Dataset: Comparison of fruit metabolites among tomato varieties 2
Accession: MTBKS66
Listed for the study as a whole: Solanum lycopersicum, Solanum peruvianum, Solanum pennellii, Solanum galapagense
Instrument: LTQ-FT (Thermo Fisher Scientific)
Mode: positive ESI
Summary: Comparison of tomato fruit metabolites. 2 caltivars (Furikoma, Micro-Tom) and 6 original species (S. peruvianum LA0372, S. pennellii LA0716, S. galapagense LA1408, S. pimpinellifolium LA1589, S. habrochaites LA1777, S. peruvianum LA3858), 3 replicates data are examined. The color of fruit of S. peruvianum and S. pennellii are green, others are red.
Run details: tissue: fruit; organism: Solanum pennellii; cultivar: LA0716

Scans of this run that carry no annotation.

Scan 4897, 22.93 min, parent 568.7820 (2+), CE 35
220.0299 = 26
253.3607 = 8
333.2878 = 18
348.8544 = 52
370.2994 = 14
376.9912 = 30
388.9133 = 18
429.2916 = 49
455.7188 = 24
456.9623 = 5
470.2262 = 7
470.9911 = 18
482.4301 = 9
483.3978 = 20
494.7446 = 17
511.3261 = 9
513.1783 = 42
533.2281 = 18
534.0375 = 34
535.5254 = 22
548.4149 = 5
550.4489 = 100
551.4052 = 41
557.4839 = 69
560.2726 = 64

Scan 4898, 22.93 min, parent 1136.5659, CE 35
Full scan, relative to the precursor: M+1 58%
429.2509 = 2
440.4314 = 1
458.4199 = 5
620.4176 = 2
944.5779 = 2
1004.2373 = 1
1076.3746 = 100
1118.4122 = 10

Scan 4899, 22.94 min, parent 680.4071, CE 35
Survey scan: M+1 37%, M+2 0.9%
255.2922 = 1
435.3276 = 2
507.2990 = 3
519.1641 = 3
591.1917 = 5
606.1901 = 7
620.3276 = 100
662.4459 = 5

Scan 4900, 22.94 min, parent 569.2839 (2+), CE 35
210.9076 = 10
252.2109 = 13
271.3736 = 24
309.3997 = 12
320.1028 = 34
333.3365 = 5
346.5900 = 10
355.3615 = 7
394.5763 = 11
421.0240 = 14
425.0991 = 40
429.3618 = 33
462.9557 = 37
472.5627 = 40
495.3065 = 41
498.5027 = 16
505.4885 = 28
521.0756 = 16
524.5101 = 14
525.6516 = 12
536.2077 = 43
541.4011 = 100
542.4869 = 18
549.1450 = 7
551.2596 = 89
552.0970 = 86
558.1514 = 37
619.4489 = 28

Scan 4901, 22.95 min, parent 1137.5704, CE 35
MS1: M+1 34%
458.4268 = 3
459.4148 = 3
620.2273 = 1
621.2847 = 2
945.4395 = 2
1005.4438 = 1
1059.4432 = 2
1077.4070 = 100
1119.6160 = 7

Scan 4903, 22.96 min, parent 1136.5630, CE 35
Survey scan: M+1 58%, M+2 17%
444.3465 = 1
458.3753 = 7
500.3367 = 1
606.1995 = 1
620.4132 = 2
944.4213 = 3
1004.5176 = 1
1058.4678 = 2
1076.3953 = 100
1118.4878 = 9

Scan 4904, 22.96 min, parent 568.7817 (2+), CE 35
184.2609 = 20
187.1098 = 9
220.0093 = 37
246.3409 = 20
257.9319 = 38
290.7061 = 16
316.5223 = 10
404.5507 = 14
412.0884 = 25
420.3535 = 15
426.1808 = 48
440.0580 = 31
453.3489 = 10
471.3503 = 100
495.6403 = 6
497.1768 = 23
498.1365 = 18
503.9464 = 35
525.3354 = 27
536.2156 = 20
539.2809 = 22
540.3068 = 35
548.3414 = 30
550.2394 = 82
551.2419 = 70
552.0093 = 22
555.7523 = 24
825.5155 = 19

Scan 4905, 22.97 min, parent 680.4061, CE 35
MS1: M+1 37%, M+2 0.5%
273.3013 = 2
435.2809 = 3
507.2590 = 2
519.3129 = 3
591.1940 = 5
602.5223 = 1
606.2792 = 8
620.3687 = 100
662.3644 = 5

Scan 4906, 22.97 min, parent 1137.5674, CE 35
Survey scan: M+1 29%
429.3510 = 1
458.3292 = 5
459.3586 = 3
620.4896 = 1
621.4166 = 1
945.5381 = 3
1005.5037 = 2
1059.5782 = 2
1076.8602 = 39
1077.4778 = 100
1119.1179 = 6
1119.7349 = 7

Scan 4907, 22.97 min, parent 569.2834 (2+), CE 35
184.2032 = 5
221.2554 = 8
239.1907 = 8
275.1310 = 7
387.1031 = 27
388.6302 = 23
389.3211 = 12
390.2126 = 8
407.1396 = 6
413.2811 = 39
417.5028 = 8
471.0043 = 8
472.4739 = 24
479.7545 = 39
481.2975 = 10
495.9514 = 27
511.5412 = 54
526.1788 = 14
539.0620 = 33
540.6895 = 25
541.9252 = 43
548.1358 = 71
548.7635 = 33
551.4566 = 100
552.5848 = 69
559.9011 = 14
586.9453 = 6
707.0619 = 19

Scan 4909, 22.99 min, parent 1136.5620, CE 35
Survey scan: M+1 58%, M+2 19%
429.3113 = 2
440.3685 = 2
444.3341 = 1
458.4208 = 6
591.0941 = 1
620.3936 = 3
944.4432 = 3
1004.4426 = 1
1076.4287 = 100
1118.4926 = 9

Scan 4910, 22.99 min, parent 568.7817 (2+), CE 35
184.4478 = 8
215.3000 = 11
220.2373 = 14
240.1225 = 10
288.3646 = 8
333.2690 = 14
343.9744 = 8
407.4286 = 9
427.2532 = 14
434.0299 = 8
444.1835 = 13
452.6483 = 12
471.2036 = 61
474.7829 = 12
477.5366 = 9
488.7068 = 27
494.9368 = 16
498.2027 = 11
525.2522 = 21
537.3761 = 8
540.7076 = 8
545.1146 = 71
547.9503 = 32
550.3000 = 100
551.3442 = 26
559.6201 = 19
809.3429 = 10
812.9990 = 13

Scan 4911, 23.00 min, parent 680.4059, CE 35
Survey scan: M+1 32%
255.2739 = 2
273.2346 = 2
435.1584 = 3
507.2131 = 3
519.3057 = 3
591.3033 = 4
602.3849 = 1
606.2397 = 7
620.3762 = 100
662.4573 = 4

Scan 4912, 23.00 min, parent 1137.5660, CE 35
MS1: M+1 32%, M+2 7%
429.2815 = 2
440.4406 = 1
458.2963 = 5
459.4090 = 4
519.2976 = 1
620.3301 = 1
621.3341 = 2
945.5303 = 2
1005.4589 = 2
1059.5339 = 2
1076.4558 = 36
1077.4540 = 100
1118.4503 = 3
1119.5199 = 10

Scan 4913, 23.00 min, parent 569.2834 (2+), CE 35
186.7970 = 19
251.6385 = 22
316.2433 = 20
322.3924 = 24
390.5042 = 21
407.3906 = 47
447.9854 = 19
471.4363 = 24
479.1144 = 80
480.9066 = 23
487.8143 = 61
495.5971 = 40
504.3355 = 37
511.6190 = 28
525.0829 = 40
531.8145 = 30
537.8943 = 26
541.4856 = 66
545.8517 = 76
548.5372 = 82
549.4593 = 42
551.1329 = 100
552.9697 = 26
557.2808 = 46
559.8835 = 32
812.7321 = 30
943.8731 = 24
1049.4929 = 39

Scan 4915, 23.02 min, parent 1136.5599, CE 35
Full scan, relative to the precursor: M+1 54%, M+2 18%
440.4909 = 1
458.4093 = 6
518.3182 = 2
620.4632 = 3
944.3715 = 3
1004.4403 = 2
1058.4386 = 1
1076.4294 = 100
1118.4919 = 9

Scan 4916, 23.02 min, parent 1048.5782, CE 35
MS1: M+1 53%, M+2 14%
394.3673 = 1
412.4677 = 3
430.3475 = 2
574.4571 = 2
592.5327 = 2
886.5391 = 1
916.4789 = 4
1030.4855 = 100
1031.6642 = 3

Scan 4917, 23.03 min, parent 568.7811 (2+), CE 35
191.9003 = 16
259.2330 = 14
321.1726 = 16
333.4994 = 19
391.2278 = 16
407.4328 = 15
427.5008 = 24
471.3533 = 59
472.7585 = 21
478.1412 = 29
478.9622 = 45
487.9896 = 43
495.2426 = 21
499.2087 = 23
511.6878 = 26
532.3526 = 58
536.5446 = 24
537.3005 = 21
543.4804 = 16
545.4349 = 91
547.9634 = 81
550.2778 = 100
551.7576 = 59
559.7241 = 33
668.3806 = 16
758.5103 = 15
828.4704 = 19
916.6945 = 16

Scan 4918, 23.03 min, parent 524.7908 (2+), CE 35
248.1802 = 15
325.0059 = 33
347.1750 = 16
348.0228 = 27
359.0670 = 24
360.7288 = 14
365.2619 = 18
387.3412 = 13
392.1116 = 12
411.2311 = 22
417.0007 = 13
434.7542 = 16
443.2479 = 13
445.6492 = 11
451.4065 = 36
480.7227 = 71
488.2014 = 67
492.0157 = 31
492.9501 = 13
494.4027 = 15
506.2654 = 100
507.2997 = 35
514.9851 = 17
515.9246 = 22
534.8182 = 11
551.2325 = 13
885.4932 = 16
901.3908 = 25

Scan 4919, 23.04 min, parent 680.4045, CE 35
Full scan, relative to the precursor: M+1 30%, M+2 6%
273.2847 = 1
435.3297 = 2
465.4124 = 1
491.2057 = 1
507.2170 = 2
519.3224 = 3
523.3096 = 3
591.3312 = 5
606.2609 = 8
620.3321 = 100
630.1874 = 1
644.1738 = 1
648.1386 = 10
662.3549 = 5

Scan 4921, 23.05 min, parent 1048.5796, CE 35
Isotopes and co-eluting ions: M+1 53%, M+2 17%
394.3792 = 1
412.4330 = 3
430.4294 = 3
592.4037 = 2
886.5439 = 1
916.5693 = 4
1030.5000 = 100
1031.5546 = 3

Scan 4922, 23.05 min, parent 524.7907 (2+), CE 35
184.1857 = 24
302.2460 = 21
347.2908 = 20
348.1302 = 52
359.2324 = 30
363.3425 = 27
364.1514 = 52
365.3265 = 26
373.3769 = 18
374.8010 = 27
396.8942 = 29
411.1696 = 77
434.1208 = 27
443.5745 = 68
447.4819 = 31
451.3218 = 31
454.7366 = 19
460.2302 = 64
471.1281 = 18
488.1918 = 19
492.2750 = 61
493.6128 = 34
499.7762 = 29
506.2083 = 100
536.0648 = 22
548.4484 = 37
710.9879 = 20
803.3959 = 24

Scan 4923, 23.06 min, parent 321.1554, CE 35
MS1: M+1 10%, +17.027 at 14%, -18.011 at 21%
109.0467 = 6
147.1269 = 6
153.1106 = 3
156.1762 = 10
177.0336 = 38
207.1008 = 6
210.2357 = 4
219.2055 = 4
223.7552 = 7
229.1106 = 4
233.2333 = 5
237.0800 = 9
257.1637 = 9
259.2291 = 6
260.8580 = 5
262.0782 = 13
265.1232 = 13
275.1744 = 40
276.0344 = 4
277.1451 = 15
279.2859 = 13
285.3152 = 7
291.1078 = 8
293.0287 = 14
294.1271 = 10
300.9993 = 9
303.0535 = 100
304.2948 = 8

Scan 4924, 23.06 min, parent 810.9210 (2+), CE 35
308.2459 = 2
439.1537 = 2
456.2639 = 3
657.2361 = 2
665.8156 = 12
666.5081 = 7
671.1560 = 3
680.0456 = 54
680.9043 = 4
722.6049 = 15
723.5095 = 2
727.7691 = 6
728.5930 = 2
736.5596 = 100
737.3987 = 11
787.8276 = 9
788.5515 = 10
793.1860 = 8
793.8980 = 3
801.7018 = 6
994.4443 = 5
995.4827 = 3
1065.5255 = 8
1066.5559 = 3
1164.5315 = 19
1165.6395 = 10
1221.4521 = 7
1222.4514 = 5

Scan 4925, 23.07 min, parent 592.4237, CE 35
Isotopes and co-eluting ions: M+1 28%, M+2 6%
255.2529 = 11
574.4932 = 100
575.5381 = 5

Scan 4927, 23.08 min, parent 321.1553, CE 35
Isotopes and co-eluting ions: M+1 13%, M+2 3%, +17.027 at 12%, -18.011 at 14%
98.8538 = 4
135.1506 = 5
141.1743 = 4
148.0189 = 2
150.9603 = 3
154.1610 = 2
156.1237 = 10
169.1377 = 6
177.0528 = 23
180.8790 = 2
226.9243 = 2
231.2296 = 4
233.1560 = 2
235.0143 = 9
248.3082 = 5
261.0228 = 4
263.3088 = 9
265.2485 = 2
273.2848 = 2
275.1743 = 19
277.0413 = 11
279.2286 = 9
289.2953 = 3
291.1798 = 2
293.0963 = 16
293.7317 = 3
303.1866 = 100
312.2008 = 32

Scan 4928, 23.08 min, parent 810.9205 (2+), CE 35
308.2267 = 2
439.2267 = 2
456.2061 = 2
538.3010 = 3
611.4214 = 1
666.0679 = 14
667.0474 = 1
670.9758 = 2
680.0436 = 56
680.8625 = 6
722.5991 = 14
727.6589 = 6
736.5785 = 100
737.4022 = 15
788.0547 = 23
788.8679 = 3
792.8475 = 4
793.5180 = 10
801.6339 = 3
994.5144 = 3
995.5732 = 2
1065.4539 = 9
1066.4255 = 4
1164.4698 = 17
1165.5079 = 11
1166.5571 = 2
1221.5798 = 8
1222.6116 = 6

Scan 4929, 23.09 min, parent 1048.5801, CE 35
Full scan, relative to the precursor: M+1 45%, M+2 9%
394.4717 = 1
412.4515 = 4
430.4946 = 3
574.4817 = 1
592.4871 = 2
886.5729 = 1
898.4637 = 1
916.5704 = 5
1030.5332 = 100
1031.5668 = 3

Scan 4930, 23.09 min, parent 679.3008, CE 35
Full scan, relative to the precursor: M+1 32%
299.2125 = 1
315.1377 = 2
337.1396 = 2
371.2308 = 2
373.1366 = 2
401.2086 = 6
464.2082 = 18
490.1554 = 16
508.1029 = 9
514.1875 = 2
522.1669 = 55
526.0416 = 1
587.2734 = 2
603.1387 = 4
611.2999 = 7
619.2068 = 3
629.1474 = 12
643.1243 = 27
647.1533 = 100
661.0844 = 8

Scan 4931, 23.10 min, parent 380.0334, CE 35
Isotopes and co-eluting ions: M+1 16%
311.9802 = 100

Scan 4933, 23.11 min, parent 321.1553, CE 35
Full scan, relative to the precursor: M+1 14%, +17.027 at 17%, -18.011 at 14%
128.9439 = 4
177.2234 = 29
179.0911 = 17
187.1219 = 9
198.9630 = 4
207.0977 = 5
208.2162 = 4
218.8315 = 4
226.9922 = 11
231.0848 = 4
233.8521 = 4
235.0910 = 12
240.1585 = 10
250.2281 = 6
257.2010 = 4
261.0275 = 11
262.1441 = 12
265.0934 = 66
275.3406 = 17
277.2220 = 6
285.0861 = 10
289.9747 = 5
291.6990 = 11
293.2694 = 6
294.0905 = 10
302.9308 = 100
304.2320 = 9
306.8033 = 28

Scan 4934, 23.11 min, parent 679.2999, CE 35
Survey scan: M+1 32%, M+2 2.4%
287.1010 = 1
299.0667 = 2
315.1981 = 3
337.1485 = 2
357.2518 = 2
369.1891 = 1
371.2114 = 3
373.0815 = 2
401.2418 = 5
464.2657 = 16
482.2076 = 1
490.1820 = 14
494.1957 = 2
508.1168 = 11
514.0610 = 2
522.1463 = 69
526.2639 = 3
587.1293 = 2
603.2318 = 7
611.2487 = 9
619.2568 = 3
629.2748 = 16
643.2206 = 43
647.1791 = 100
661.1184 = 11
662.2488 = 1

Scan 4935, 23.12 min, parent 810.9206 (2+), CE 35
308.2071 = 3
439.2905 = 2
666.0439 = 15
666.8808 = 2
680.0151 = 48
680.8737 = 5
722.6021 = 14
727.3773 = 4
728.0733 = 4
736.5605 = 100
737.3961 = 11
780.2748 = 2
787.8245 = 9
788.5466 = 12
793.2662 = 7
794.0135 = 4
801.3356 = 3
802.0616 = 2
994.4375 = 4
995.3991 = 3
1065.4625 = 8
1066.4386 = 4
1164.4915 = 16
1165.5229 = 11
1166.5929 = 2
1221.4884 = 10
1222.5604 = 6
1358.7223 = 2

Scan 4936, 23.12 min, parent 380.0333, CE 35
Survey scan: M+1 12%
311.9531 = 100

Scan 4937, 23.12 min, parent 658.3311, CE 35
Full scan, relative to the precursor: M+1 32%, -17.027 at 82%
236.9955 = 13
264.0555 = 26
342.9539 = 13
365.2791 = 27
416.1401 = 27
455.2856 = 20
458.2916 = 12
464.0759 = 12
466.1573 = 18
467.2087 = 22
475.3929 = 12
477.5419 = 51
487.4551 = 14
495.2910 = 26
497.4632 = 18
505.3361 = 14
536.8402 = 17
562.0225 = 14
564.9269 = 20
568.4172 = 14
571.8166 = 15
576.2112 = 17
589.1193 = 19
603.4761 = 20
626.4673 = 26
639.7411 = 75
640.3885 = 100
641.3537 = 20

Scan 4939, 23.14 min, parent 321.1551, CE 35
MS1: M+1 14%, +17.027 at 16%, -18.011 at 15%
128.1278 = 2
145.1812 = 4
159.0931 = 4
161.0511 = 3
176.9906 = 10
179.2260 = 4
185.0182 = 3
193.2399 = 2
196.7778 = 1
199.2445 = 5
208.1648 = 2
217.2468 = 2
233.0846 = 4
247.1751 = 5
250.9266 = 10
257.1709 = 3
261.0803 = 8
265.1308 = 11
275.2056 = 8
277.1062 = 5
279.1963 = 11
285.1277 = 3
292.3234 = 3
293.2288 = 11
303.0890 = 100
304.3185 = 3
305.2805 = 2

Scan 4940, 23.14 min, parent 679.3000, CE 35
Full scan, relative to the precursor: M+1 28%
204.2288 = 1
299.2039 = 1
315.2093 = 2
337.0340 = 2
357.2255 = 2
369.2275 = 2
371.2293 = 4
373.1429 = 3
401.1945 = 5
464.2723 = 18
476.1674 = 1
482.2105 = 2
490.1611 = 16
494.1724 = 2
508.0781 = 8
514.0836 = 3
522.1592 = 94
526.1125 = 4
587.2044 = 3
603.1463 = 4
611.3026 = 8
618.5724 = 1
619.1937 = 4
629.2091 = 19
643.1935 = 52
647.1944 = 100
661.1008 = 9
662.1591 = 2

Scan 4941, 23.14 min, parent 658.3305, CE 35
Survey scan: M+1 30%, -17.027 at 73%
265.0898 = 13
291.1876 = 25
302.9254 = 47
396.2415 = 19
401.1666 = 13
416.3513 = 31
445.3652 = 13
466.2389 = 21
478.2674 = 23
485.5248 = 15
486.2326 = 31
487.3571 = 14
496.4713 = 15
498.2919 = 19
503.2742 = 14
521.1677 = 15
535.4464 = 23
538.7801 = 29
548.5505 = 40
562.3962 = 22
567.9765 = 14
577.0654 = 12
620.9407 = 33
622.5752 = 37
625.8323 = 31
639.1983 = 22
640.3867 = 100
641.3015 = 12

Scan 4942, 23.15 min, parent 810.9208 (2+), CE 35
308.2778 = 2
421.1829 = 2
439.2073 = 2
456.2426 = 2
666.0981 = 11
666.9501 = 2
671.3607 = 2
680.0016 = 54
680.9152 = 5
722.3977 = 9
723.1247 = 7
727.8563 = 6
736.5432 = 100
737.4029 = 10
787.7562 = 12
788.5477 = 10
793.1603 = 9
793.9721 = 4
801.6981 = 3
994.5246 = 2
995.4602 = 3
1065.3867 = 7
1066.5425 = 3
1164.5094 = 17
1165.4849 = 10
1166.4203 = 2
1221.4861 = 7
1222.4934 = 4

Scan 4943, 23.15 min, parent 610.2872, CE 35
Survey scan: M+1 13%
175.1826 = 2
195.0555 = 14
196.1400 = 5
224.1875 = 3
225.0817 = 2
236.1685 = 6
237.1441 = 3
337.2501 = 2
348.2897 = 1
354.2000 = 2
365.1901 = 6
366.2820 = 14
367.4023 = 2
368.2067 = 6
369.2751 = 10
397.2523 = 46
398.2741 = 100
414.3716 = 2
434.1800 = 2
435.3905 = 4
436.2407 = 5
437.3027 = 12
448.2189 = 40
449.2399 = 100
577.3480 = 3
578.3741 = 36
592.1413 = 3
593.2925 = 4

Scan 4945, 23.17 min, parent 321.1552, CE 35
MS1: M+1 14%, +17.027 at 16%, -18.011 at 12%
104.8512 = 10
135.1124 = 6
145.0676 = 3
148.9488 = 9
165.0976 = 4
171.0830 = 9
177.0840 = 45
183.1581 = 8
185.0146 = 4
197.0155 = 4
201.1301 = 4
208.2593 = 6
217.1845 = 4
225.1683 = 6
228.2602 = 5
229.9544 = 4
249.7271 = 9
259.1381 = 7
261.1818 = 4
265.2413 = 29
266.2356 = 4
275.2866 = 12
285.1807 = 4
285.8576 = 18
292.8123 = 12
303.0255 = 100
305.2501 = 9
312.2368 = 14

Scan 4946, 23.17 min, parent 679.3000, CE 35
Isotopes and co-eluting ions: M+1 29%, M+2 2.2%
204.1270 = 2
299.2892 = 1
315.1615 = 2
337.1251 = 2
357.0844 = 2
369.4115 = 1
371.1916 = 4
373.0449 = 3
401.1038 = 4
464.1767 = 21
482.1945 = 2
490.1542 = 15
494.2369 = 1
507.5363 = 1
508.1429 = 7
514.0942 = 3
522.2073 = 96
526.1235 = 3
587.1503 = 2
603.2692 = 4
611.1941 = 7
618.6507 = 1
619.2668 = 6
629.0857 = 18
643.0621 = 54
647.1735 = 100
661.1418 = 11
662.2885 = 3

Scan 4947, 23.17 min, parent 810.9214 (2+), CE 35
308.2867 = 4
439.1725 = 4
456.1962 = 4
538.2830 = 3
665.8012 = 13
666.5433 = 15
671.3309 = 4
679.7990 = 50
680.4645 = 45
722.6215 = 22
727.7266 = 8
728.5023 = 4
736.2908 = 94
736.9879 = 100
787.8989 = 21
788.5726 = 15
792.8091 = 7
793.5276 = 12
801.3983 = 4
994.2982 = 6
995.1836 = 5
1065.4989 = 12
1066.5483 = 7
1164.5474 = 29
1165.4777 = 23
1166.5476 = 3
1221.4565 = 13
1222.4977 = 9

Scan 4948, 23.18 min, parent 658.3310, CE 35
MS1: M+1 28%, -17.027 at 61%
195.2442 = 9
196.2018 = 17
271.1017 = 10
364.6693 = 13
378.4446 = 29
414.2422 = 25
432.0184 = 19
433.3354 = 25
444.3082 = 19
459.1802 = 15
460.7410 = 15
481.4036 = 14
483.1181 = 21
485.4866 = 24
493.3418 = 11
496.3379 = 57
525.3242 = 9
531.6271 = 16
551.3151 = 11
577.1099 = 100
608.5481 = 12
609.9143 = 9
615.1426 = 23
622.0231 = 48
628.2747 = 9
640.1621 = 98
641.5889 = 10
642.3659 = 21

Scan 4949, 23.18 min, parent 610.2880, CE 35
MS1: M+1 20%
174.1118 = 2
195.0576 = 13
196.1377 = 7
224.1168 = 4
236.1111 = 6
237.2879 = 3
336.2860 = 2
337.2079 = 2
349.1837 = 2
365.2273 = 7
366.3196 = 14
368.3012 = 7
369.2765 = 10
381.3536 = 3
397.2136 = 49
398.2435 = 100
399.2079 = 2
414.2231 = 2
434.2195 = 2
435.2449 = 3
436.1464 = 7
437.2150 = 14
448.2485 = 57
449.2420 = 98
577.2668 = 4
578.2595 = 36
592.2225 = 5
593.2325 = 3

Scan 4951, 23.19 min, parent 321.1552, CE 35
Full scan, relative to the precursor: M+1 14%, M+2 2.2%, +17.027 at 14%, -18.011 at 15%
111.9336 = 2
137.1513 = 13
150.9653 = 11
164.8390 = 3
169.2053 = 2
173.1366 = 3
177.1747 = 62
182.1281 = 2
189.0346 = 5
195.1140 = 6
200.1703 = 6
207.2415 = 11
219.1071 = 8
236.1997 = 6
243.2310 = 10
249.0366 = 6
250.1981 = 7
261.0309 = 8
265.1189 = 23
268.2817 = 4
275.3400 = 25
279.8910 = 3
285.2224 = 15
293.2098 = 3
297.0835 = 9
303.1224 = 100
304.1989 = 5
306.3715 = 8

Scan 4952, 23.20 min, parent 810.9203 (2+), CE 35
308.2911 = 2
421.2844 = 2
456.1801 = 2
538.3708 = 3
666.0893 = 12
680.1064 = 47
681.0266 = 5
682.5703 = 2
722.6345 = 14
723.5500 = 2
728.0468 = 3
736.5609 = 100
737.4040 = 9
780.2170 = 2
787.8163 = 10
788.4361 = 10
789.0651 = 3
793.1411 = 7
794.0157 = 3
801.6003 = 3
994.4283 = 5
1065.4449 = 7
1066.3965 = 3
1164.5105 = 15
1165.5479 = 10
1221.4417 = 6
1222.5625 = 4
1358.5339 = 2

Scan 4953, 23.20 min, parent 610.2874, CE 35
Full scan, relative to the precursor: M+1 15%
174.1589 = 2
175.0735 = 2
192.1713 = 2
195.0834 = 16
196.1998 = 7
236.2414 = 7
237.2949 = 3
337.1818 = 2
349.2661 = 2
355.2841 = 2
365.2391 = 7
366.2794 = 13
367.1921 = 2
368.1762 = 5
369.2268 = 11
397.1871 = 43
398.2478 = 100
414.3613 = 2
435.3217 = 5
436.2365 = 7
437.1974 = 10
448.2607 = 47
449.2350 = 94
561.3415 = 1
577.3371 = 2
578.2898 = 39
592.3251 = 5
593.2770 = 4

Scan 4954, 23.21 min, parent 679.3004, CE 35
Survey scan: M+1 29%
204.2443 = 1
299.1583 = 1
315.1252 = 2
337.2362 = 2
357.2013 = 2
369.2908 = 2
371.2139 = 3
373.0961 = 3
401.2668 = 5
464.1966 = 20
490.2137 = 17
494.2090 = 1
507.9614 = 11
514.1946 = 3
522.1334 = 98
526.1484 = 4
540.1414 = 1
587.3669 = 3
603.1774 = 6
611.1354 = 11
618.4735 = 1
619.3188 = 5
629.2487 = 17
643.1599 = 60
647.1591 = 100
661.1279 = 13
662.2123 = 2

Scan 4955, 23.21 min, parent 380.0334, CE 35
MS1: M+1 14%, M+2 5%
311.9226 = 100

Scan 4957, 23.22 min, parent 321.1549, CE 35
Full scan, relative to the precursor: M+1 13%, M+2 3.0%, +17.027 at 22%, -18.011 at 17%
109.1308 = 4
126.9144 = 5
164.8587 = 3
177.1562 = 50
185.0231 = 3
188.1191 = 5
207.2612 = 2
209.0475 = 17
227.1165 = 8
230.0632 = 3
230.9630 = 4
245.2546 = 7
249.2259 = 4
250.2839 = 4
265.3062 = 23
269.2434 = 6
274.9982 = 23
279.9120 = 5
285.0416 = 8
289.2783 = 9
292.2278 = 2
293.3397 = 4
294.2019 = 18
303.1896 = 100
304.1360 = 11
306.2771 = 16
308.3580 = 6
312.3391 = 7
